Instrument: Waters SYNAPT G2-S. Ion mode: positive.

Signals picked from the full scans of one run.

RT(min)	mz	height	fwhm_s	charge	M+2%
0.08	407.219	3.4e2	2	-	-
0.12	231.049	3.6e2	2	-	-
0.19	69.034	7.0e2	2	-	-
0.19	148.011	3.4e2	2	-	-
0.30	266.105	4.2e2	1	-	-
0.30	122.060	4.0e2	2	-	-
0.34	230.051	5.1e2	6	-	-
0.52	230.053	5.6e2	6	-	-
0.52	69.034	4.1e2	2	-	-
0.56	69.034	4.8e2	3	-	-
0.60	161.027	4.6e2	3	-	-
0.63	148.014	4.1e2	1	-	-
0.66	230.054	4.4e2	4	1	-
0.67	189.059	4.7e2	4	-	-
0.70	69.034	3.7e2	8	-	-
0.72	230.053	4.6e2	2	-	-
0.78	161.027	4.3e2	4	-	-
0.81	165.022	3.7e2	6	-	-
0.83	69.034	4.7e2	3	-	-
0.83	407.222	3.6e2	7	-	-
0.84	230.056	3.8e2	1	-	-
0.85	189.059	6.7e2	10	-	-
0.85	148.012	4.1e2	2	-	-
0.86	351.196	4.8e2	2	-	-
0.88	148.014	4.3e2	3	-	-
0.91	230.050	3.7e2	3	-	-
0.96	122.061	4.4e2	7	-	-
1.05	189.060	4.2e2	2	-	-
1.06	351.196	4.7e2	1	1	-
1.10	122.061	4.2e2	5	-	-
1.18	230.053	6.2e2	8	-	-
1.22	351.195	6.5e2	6	-	-
1.22	69.034	3.9e2	5	-	-
1.22	163.064	3.6e2	2	-	-
1.22	407.224	3.5e2	2	-	-
1.23	161.027	5.5e2	1	-	-
1.29	163.061	4.9e2	5	-	-
1.29	69.034	4.1e2	1	-	-
1.32	122.061	3.8e2	3	-	-
1.35	163.061	4.6e2	4	-	-
1.35	165.022	4.1e2	3	-	-
1.42	69.034	4.9e2	1	-	-
1.46	230.052	5.3e2	1	-	-
1.48	148.015	3.5e2	2	-	-
1.50	351.195	5.9e2	1	-	-
1.57	215.108	4.3e2	3	-	-
1.57	125.108	3.5e2	4	-	-
1.58	314.209	5.0e2	3	-	-
1.58	270.160	4.8e2	4	-	-
1.58	990.349	4.2e2	2	2	-
1.58	263.058	5.6e2	2	1	-
1.58	1092.380	5.5e2	4	2	-
1.59	424.216	6.8e2	4	-	-
1.60	255.173	4.2e2	1	-	-
1.60	479.240	4.1e2	4	1	-
1.60	539.310	3.9e2	2	-	-
1.60	228.126	3.5e2	3	-	-
1.60	213.160	5.2e2	2	-	-
1.60	433.257	4.8e2	1	-	-
1.60	190.060	4.3e2	2	-	-
1.60	291.141	4.0e2	3	-	-
1.60	333.098	5.3e2	4	-	-
1.60	237.635	5.2e2	7	-	-
1.60	209.107	4.4e2	2	-	-
1.61	467.242	3.7e2	6	-	-
1.61	103.022	4.0e2	2	-	-
1.61	409.198	3.5e2	2	-	-
1.61	448.248	5.4e2	3	-	-
1.61	121.044	4.9e2	2	-	-
1.61	649.160	3.5e2	3	-	-
1.61	336.147	3.4e2	1	-	-
1.61	221.030	3.4e2	2	-	-
1.62	333.149	6.1e2	6	-	-
1.62	268.162	5.5e2	3	-	-
1.62	169.135	4.0e2	3	-	-
1.62	418.236	3.8e2	2	-	-
1.62	352.198	6.3e2	5	-	-
1.62	152.107	5.2e2	1	-	-
1.62	393.205	4.6e2	4	-	-
1.62	479.244	3.8e2	6	-	-
1.63	213.162	3.8e2	2	-	-
1.63	493.258	6.0e2	2	-	-
1.63	306.138	4.9e2	6	-	-
1.63	163.062	4.6e2	4	-	-
1.63	262.162	6.3e2	5	-	-
1.63	478.264	3.7e2	7	-	-
1.63	235.044	3.6e2	4	-	-
1.64	315.139	4.5e2	7	-	-
1.64	343.225	4.0e2	3	-	-
1.64	200.129	3.8e2	1	-	-
1.64	276.163	3.7e2	2	-	-
1.65	375.109	3.9e2	5	-	-
1.65	448.246	5.8e2	1	-	-
1.66	303.069	4.4e2	2	-	-
1.66	434.241	4.2e2	1	-	-
1.66	217.106	3.7e2	6	-	-
1.66	231.049	4.4e2	2	-	-
1.66	424.216	3.8e2	2	-	-
1.67	254.163	4.6e2	2	-	-
1.68	449.234	4.2e2	2	-	-
1.69	231.636	6.0e2	3	-	-
1.72	148.015	5.7e2	1	-	-
1.72	393.207	3.7e2	2	-	-
1.72	432.248	4.3e2	1	-	-
1.73	433.240	3.6e2	2	-	-
1.75	262.167	3.6e2	1	-	-
1.75	408.222	3.8e2	3	-	-
1.79	148.013	4.5e2	5	-	-
1.84	408.219	3.7e2	4	-	-
1.85	148.014	3.7e2	1	-	-
1.88	165.023	4.3e2	1	-	-
1.88	69.034	4.1e2	4	-	-
1.92	165.022	3.7e2	2	-	-
1.93	148.013	4.9e2	1	-	-
1.98	351.194	5.1e2	3	-	-
2.01	161.027	4.8e2	2	-	-
2.02	69.034	4.5e2	2	-	-
2.03	230.056	3.5e2	1	-	-
2.03	148.012	3.8e2	3	-	-
2.09	230.053	3.8e2	3	-	-
2.14	230.051	4.4e2	2	-	-
2.14	351.193	4.0e2	3	1	-
2.16	230.053	5.0e2	6	-	-
2.23	189.059	6.2e2	5	1	-
2.29	351.196	4.7e2	8	-	-
2.29	69.034	3.8e2	7	-	-
2.29	163.062	3.8e2	7	-	-
2.30	165.023	3.6e2	2	-	-
2.31	161.027	4.3e2	6	-	-
2.40	230.050	3.9e2	4	-	-
2.41	230.054	5.8e2	2	-	-
2.41	69.034	5.1e2	3	-	-
2.50	148.015	3.5e2	2	-	-
2.50	161.027	4.6e2	3	-	-
2.53	407.223	3.5e2	4	-	-
2.57	351.195	5.9e2	4	-	-
2.57	161.027	3.9e2	1	-	-
2.63	69.034	3.5e2	5	-	-
2.63	161.027	4.3e2	4	-	-
2.66	230.052	4.5e2	3	-	-
2.67	122.061	3.6e2	2	-	-
2.70	230.052	3.9e2	1	-	-
2.75	163.061	4.9e2	1	-	-
2.77	189.059	5.5e2	3	-	-
2.88	189.058	5.6e2	3	-	-
2.90	351.195	5.1e2	4	-	-
2.92	279.095	3.7e2	1	-	-
2.95	189.059	4.8e2	2	-	-
3.04	148.014	3.6e2	1	-	-
3.09	165.022	4.9e2	4	-	-
3.10	69.034	5.0e2	6	-	-
3.11	189.058	5.0e2	4	-	-
3.12	230.055	4.1e2	2	-	-
3.13	407.222	3.6e2	4	-	-
3.19	148.013	4.3e2	4	-	-
3.19	189.058	5.2e2	4	1	-
3.20	230.055	4.6e2	2	-	-
3.23	189.059	5.6e2	9	-	-
3.23	163.061	4.7e2	2	-	-
3.26	351.198	3.4e2	2	-	-
3.27	69.035	3.9e2	1	-	-
3.28	230.050	3.8e2	4	-	-
3.32	230.053	6.0e2	12	-	-
3.32	161.027	4.5e2	5	-	-
3.34	407.222	3.4e2	6	-	-
3.36	165.022	4.6e2	3	-	-
3.40	279.094	3.4e2	1	-	-
3.44	69.034	3.4e2	2	-	-
3.57	148.014	3.6e2	1	-	-
3.68	351.196	5.3e2	4	-	-
3.70	165.022	4.0e2	1	-	-
3.71	69.034	3.7e2	4	-	-
3.74	230.054	4.8e2	6	-	-
3.76	189.059	5.1e2	12	-	-
3.77	69.034	4.1e2	2	-	-
3.77	163.062	3.7e2	8	-	-
3.91	161.027	4.4e2	3	-	-
3.98	230.052	5.6e2	4	-	-
3.98	189.058	5.0e2	3	-	-
3.99	231.636	3.7e2	1	-	-
4.00	407.220	4.3e2	3	-	-
4.02	69.034	4.7e2	5	-	-
4.05	165.022	4.5e2	3	-	-
4.06	351.192	3.9e2	2	-	-
4.08	351.197	6.6e2	4	-	-
4.08	189.059	6.7e2	5	-	-
4.08	161.027	4.7e2	4	-	-
4.09	230.054	4.2e2	2	-	-
4.11	407.222	4.0e2	3	-	-
4.13	148.013	4.0e2	3	-	-
4.13	230.053	4.9e2	3	-	-
4.15	165.022	3.8e2	3	-	-
4.20	407.225	4.2e2	1	-	-
4.21	165.022	3.4e2	3	-	-
4.24	408.215	3.7e2	2	-	-
4.31	165.022	3.8e2	2	-	-
4.33	148.013	3.4e2	1	-	-
4.33	161.029	3.9e2	2	-	-
4.41	407.222	4.5e2	5	-	-
4.41	189.059	6.3e2	4	-	-
